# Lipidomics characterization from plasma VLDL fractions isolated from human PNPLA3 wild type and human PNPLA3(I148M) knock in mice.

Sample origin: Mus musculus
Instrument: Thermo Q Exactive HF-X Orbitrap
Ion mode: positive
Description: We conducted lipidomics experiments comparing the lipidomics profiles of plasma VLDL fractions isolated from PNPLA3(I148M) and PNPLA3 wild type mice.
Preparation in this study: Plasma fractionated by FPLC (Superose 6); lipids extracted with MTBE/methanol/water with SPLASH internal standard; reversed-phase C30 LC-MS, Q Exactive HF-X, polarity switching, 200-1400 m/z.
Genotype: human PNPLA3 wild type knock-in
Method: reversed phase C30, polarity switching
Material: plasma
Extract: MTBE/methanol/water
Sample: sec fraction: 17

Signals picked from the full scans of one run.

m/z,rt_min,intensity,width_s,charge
403.2930,1.28,1.7e5,13,-
271.2265,1.28,1.4e5,13,-
255.1951,1.28,1.2e5,13,-
277.1425,1.30,2.8e5,13,-
436.3168,1.31,2.0e5,10,-
376.2590,1.33,3.3e5,8,-
295.1522,1.33,2.2e5,19,-
292.1904,1.33,2.2e5,12,-
257.1533,1.33,2.1e5,12,-
421.3175,1.33,1.6e5,10,-
275.1635,1.33,1.3e5,14,-
294.2275,1.34,4.5e5,11,-
343.2091,1.34,2.5e5,13,-
242.2113,1.34,1.4e5,15,-
338.2534,1.36,4.0e5,11,1
277.2009,1.36,2.2e5,7,-
321.2269,1.36,1.6e5,10,-
322.2588,1.36,1.5e5,5,-
308.2429,1.36,1.3e5,19,-
229.0681,1.36,1.1e5,7,-
271.0026,1.37,4.4e5,8,-
329.0051,1.37,1.3e5,15,-
271.1877,1.39,5.2e5,7,-
266.2324,1.39,4.0e5,7,-
288.2043,1.39,1.3e5,8,-
327.0078,1.40,1.7e5,11,-
353.0783,1.42,1.6e5,9,-
260.2009,1.45,1.2e5,7,-
343.2951,1.45,1.1e5,7,-
285.1846,1.48,2.1e5,16,-
298.2374,1.48,1.9e5,9,-
307.2477,1.48,1.7e5,9,-
263.2004,1.49,2.0e5,12,-
217.1622,1.49,1.9e5,7,-
303.1939,1.49,1.5e5,18,-
243.0838,1.51,1.6e5,8,-
324.2744,1.51,1.5e5,10,-
242.2841,1.51,1.4e5,8,-
250.1589,1.52,2.6e5,6,-
201.0083,1.54,1.4e5,13,-
256.0866,1.54,1.2e5,18,-
281.2107,1.55,1.2e5,16,-
338.2667,1.55,1.1e5,11,-
230.2478,1.57,4.2e5,118,1
209.1900,1.57,2.0e5,7,-
271.1691,1.58,4.9e5,10,1
337.2347,1.58,1.9e5,11,-
358.9797,1.58,1.7e5,9,-
250.2164,1.58,1.4e5,7,-
316.2845,1.61,1.4e5,9,-
208.0394,1.63,3.7e5,332,-
258.2216,1.63,3.6e5,7,1
289.2371,1.63,3.2e5,9,-
268.1906,1.63,1.1e5,8,-
305.2105,1.64,1.6e5,33,-
324.2530,1.66,1.7e5,10,-
329.2080,1.67,2.2e5,10,-
307.2265,1.67,2.0e5,12,-
309.1822,1.67,1.6e5,10,-
289.2160,1.69,1.8e5,14,-
269.1897,1.69,1.7e5,9,-
257.0993,1.69,1.4e5,9,-
287.2003,1.70,2.5e5,13,-
430.4085,1.70,1.5e5,12,-
294.2428,1.70,1.2e5,20,-
429.4051,1.76,5.3e5,12,-
381.1097,1.76,3.1e5,10,1
479.2616,1.76,2.3e5,12,-
558.4217,1.76,1.9e5,13,1
474.3063,1.76,1.6e5,12,-
602.4481,1.76,1.4e5,10,-
431.2176,1.79,4.0e5,10,1
387.1908,1.79,1.2e5,10,-
514.3954,1.81,2.4e5,11,1
426.3425,1.84,3.5e5,10,1
470.3688,1.84,3.4e5,10,1
331.2247,1.84,2.2e5,11,-
289.1537,1.84,1.2e5,9,-
417.4050,1.84,1.1e5,12,-
232.1121,1.85,4.3e5,8,-
338.2900,1.85,1.5e5,9,-
345.2034,1.85,1.2e5,15,-
309.2421,1.87,4.6e5,11,1
312.2295,1.87,4.4e5,9,-
382.3163,1.87,3.3e5,10,1
354.3000,1.87,3.1e5,11,1
355.2351,1.87,2.0e5,10,1
211.1097,1.87,2.0e5,9,-
311.2090,1.87,1.9e5,9,-
313.1432,1.87,1.8e5,10,-
330.1798,1.87,1.6e5,8,-
326.2687,1.88,4.3e5,10,1
273.2211,1.88,2.0e5,11,-
321.2636,1.88,1.3e5,11,-
405.2218,1.93,1.6e5,10,-
271.1150,1.93,1.1e5,11,-
378.3209,1.96,4.7e5,10,1
455.4205,1.96,4.1e5,13,1
399.2505,1.96,3.6e5,11,1
316.3208,1.96,1.7e5,23,-
